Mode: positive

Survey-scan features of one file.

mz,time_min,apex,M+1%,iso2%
111.023,17.28,9.1e0,-,-
614.571,17.28,5.1e1,-,-
675.651,17.28,4.4e1,-,-
560.527,17.28,4.2e1,-,-
657.603,17.28,4.1e1,-,-
573.509,17.28,3.8e1,-,-
691.686,17.28,3.4e1,-,-
494.473,17.28,2.4e1,-,-
713.672,17.28,2.3e1,-,-
723.689,17.28,2.2e1,-,-
493.452,17.28,1.8e1,-,-
536.517,17.29,4.8e1,-,-
524.522,17.29,4.8e1,-,-
535.497,17.29,4.3e1,-,-
669.613,17.29,3.6e1,-,-
720.730,17.29,3.6e1,-,-
526.430,17.29,2.8e1,-,-
129.992,17.29,2.6e1,-,-
511.504,17.29,2.4e1,-,-
484.486,17.29,2.1e1,-,-
410.359,17.29,1.7e1,-,-
673.634,17.30,4.6e1,-,-
734.715,17.30,3.6e1,-,-
693.707,17.30,3.3e1,-,-
542.561,17.30,3.1e1,-,-
226.955,17.30,2.8e1,-,-
421.339,17.30,2.8e1,-,-
628.581,17.31,5.0e1,-,-
587.518,17.31,3.6e1,-,-
715.674,17.31,3.5e1,-,-
570.605,17.31,3.1e1,-,-
625.650,17.31,3.0e1,-,-
655.606,17.32,4.3e1,-,-
708.704,17.32,4.0e1,-,-
313.246,17.32,2.7e1,-,-
261.137,17.32,2.4e1,-,-
621.441,17.32,2.4e1,-,-
589.541,17.33,4.7e1,-,-
670.626,17.33,4.6e1,-,-
549.510,17.33,4.2e1,-,-
534.507,17.33,4.2e1,-,-
611.633,17.33,3.8e1,-,-
569.587,17.33,3.4e1,-,-
445.327,17.33,3.4e1,-,-
518.473,17.33,3.2e1,-,-
532.480,17.33,3.2e1,-,-
102.128,17.33,2.9e1,-,-
759.688,17.33,2.9e1,-,-
506.475,17.33,2.7e1,-,-
371.278,17.33,2.3e1,-,-
470.473,17.33,1.6e1,-,-
424.377,17.33,1.6e1,-,-
492.462,17.33,1.5e1,-,-
617.570,17.34,5.1e1,-,-
565.556,17.34,4.7e1,-,-
561.517,17.34,3.7e1,-,-
724.711,17.34,3.6e1,-,-
571.486,17.34,3.3e1,-,-
719.539,17.34,2.9e1,-,-
408.362,17.34,2.4e1,-,-
782.749,17.34,1.9e1,-,-
589.549,17.34,5.0e1,-,-
599.520,17.34,2.9e1,-,-
521.491,17.34,2.5e1,-,-
764.740,17.34,2.4e1,-,-
541.564,17.34,2.2e1,-,-
959.595,17.34,1.9e1,-,-
158.968,17.34,1.7e1,-,-
800.713,17.34,1.6e1,-,-
691.517,17.35,3.7e1,-,-
583.598,17.35,3.2e1,-,-
265.968,17.35,3.0e1,-,-
545.479,17.35,2.9e1,-,-
653.593,17.35,2.8e1,-,-
459.342,17.35,2.2e1,-,-
528.560,17.35,2.0e1,-,-
588.550,17.36,5.1e1,-,-
522.499,17.36,4.2e1,-,-
525.516,17.36,3.3e1,-,-
445.319,17.36,3.1e1,-,-
735.708,17.36,2.4e1,-,-
517.460,17.36,1.9e1,-,-
701.646,17.37,3.2e1,-,-
542.571,17.37,2.3e1,-,-
491.430,17.37,1.9e1,-,-
642.581,17.38,4.4e1,-,-
730.700,17.38,3.8e1,-,-
669.611,17.38,3.3e1,-,-
487.365,17.38,2.9e1,-,-
697.647,17.38,2.9e1,-,-
366.326,17.38,2.1e1,-,-
485.376,17.38,1.3e1,-,-
577.544,17.39,4.9e1,-,-
615.559,17.39,4.6e1,-,-
522.510,17.39,3.8e1,-,-
768.706,17.39,2.5e1,-,-
273.172,17.39,2.3e1,-,-
112.090,17.39,2.0e1,-,-
438.386,17.39,1.6e1,-,-
684.639,17.39,4.0e1,-,-
547.504,17.39,3.5e1,-,-
518.471,17.39,2.4e1,-,-
740.702,17.39,2.4e1,-,-
786.689,17.39,1.9e1,-,-
358.263,17.39,1.3e1,-,-
661.648,17.40,5.0e1,-,-
706.699,17.40,4.9e1,-,-
615.568,17.40,4.4e1,-,-
563.538,17.40,4.0e1,-,-
406.331,17.40,3.3e1,-,-
738.712,17.40,3.2e1,-,-
585.505,17.40,2.7e1,-,-
439.393,17.40,1.3e1,-,-
734.706,17.41,5.2e1,-,-
716.674,17.41,4.9e1,-,-
694.673,17.41,4.5e1,-,-
627.554,17.41,3.5e1,-,-
394.349,17.41,1.9e1,-,-
341.271,17.41,1.6e1,-,-
407.337,17.41,1.5e1,-,-
527.435,17.41,1.5e1,-,-
716.703,17.42,4.2e1,-,-
561.519,17.42,3.5e1,-,-
777.557,17.42,3.2e1,-,-
542.562,17.42,2.7e1,-,-
601.544,17.43,4.7e1,-,-
643.596,17.43,4.5e1,-,-
641.581,17.43,3.7e1,-,-
586.530,17.43,3.7e1,-,-
313.242,17.43,2.9e1,-,-
526.534,17.44,5.0e1,-,-
692.693,17.44,5.0e1,-,-
659.626,17.44,4.5e1,-,-
726.691,17.44,3.3e1,-,-
677.487,17.44,2.9e1,-,-
355.289,17.44,1.9e1,-,-
556.590,17.45,2.8e1,-,-
747.430,17.45,2.8e1,-,-
473.350,17.45,2.1e1,-,-
621.442,17.45,2.1e1,-,-
965.434,17.45,1.7e1,-,-
557.565,17.45,1.6e1,-,-
149.934,17.45,1.1e1,-,-
595.592,17.45,5.2e1,-,-
754.423,17.45,4.0e1,-,-
572.513,17.45,3.2e1,-,-
385.294,17.45,2.9e1,-,-
498.504,17.45,2.7e1,-,-
743.501,17.45,1.3e1,-,-
700.670,17.46,4.6e1,-,-
702.687,17.46,4.5e1,-,-
521.481,17.46,3.4e1,-,-
730.711,17.46,3.1e1,-,-
335.287,17.46,2.0e1,-,-
882.506,17.46,2.0e1,-,-
796.765,17.46,1.4e1,-,-
697.663,17.47,3.6e1,-,-
569.488,17.47,2.4e1,-,-
764.721,17.47,2.4e1,-,-
543.470,17.47,1.9e1,-,-
136.028,17.47,1.4e1,-,-
549.515,17.48,4.3e1,-,-
655.602,17.48,4.2e1,-,-
519.461,17.48,3.4e1,-,-
487.363,17.48,2.8e1,-,-
555.573,17.48,2.3e1,-,-
583.481,17.48,1.9e1,-,-
663.653,17.49,5.2e1,-,-
671.617,17.49,4.7e1,-,-
591.570,17.49,4.7e1,-,-
734.733,17.49,4.0e1,-,-
525.514,17.49,3.1e1,-,-
705.709,17.49,3.0e1,-,-
505.445,17.49,2.1e1,-,-
729.710,17.49,1.9e1,-,-
628.576,17.50,4.9e1,-,-
686.651,17.50,4.7e1,-,-
561.524,17.50,3.9e1,-,-
406.336,17.50,3.6e1,-,-
748.739,17.50,2.9e1,-,-
736.691,17.50,2.9e1,-,-
517.445,17.50,2.5e1,-,-
759.671,17.50,2.2e1,-,-
643.584,17.50,4.7e1,-,-
670.620,17.50,4.4e1,-,-
627.568,17.50,4.3e1,-,-
714.665,17.50,3.9e1,-,-
732.711,17.50,3.4e1,-,-
750.716,17.50,3.0e1,-,-
514.534,17.50,2.8e1,-,-
709.520,17.50,2.5e1,-,-
473.362,17.50,2.4e1,-,-
625.534,17.50,1.7e1,-,-
716.690,17.51,4.7e1,-,-
689.673,17.51,4.3e1,-,-
583.603,17.51,3.8e1,-,-
611.647,17.51,3.4e1,-,-
508.480,17.51,3.0e1,-,-
669.611,17.51,2.9e1,-,-
585.524,17.51,2.3e1,-,-
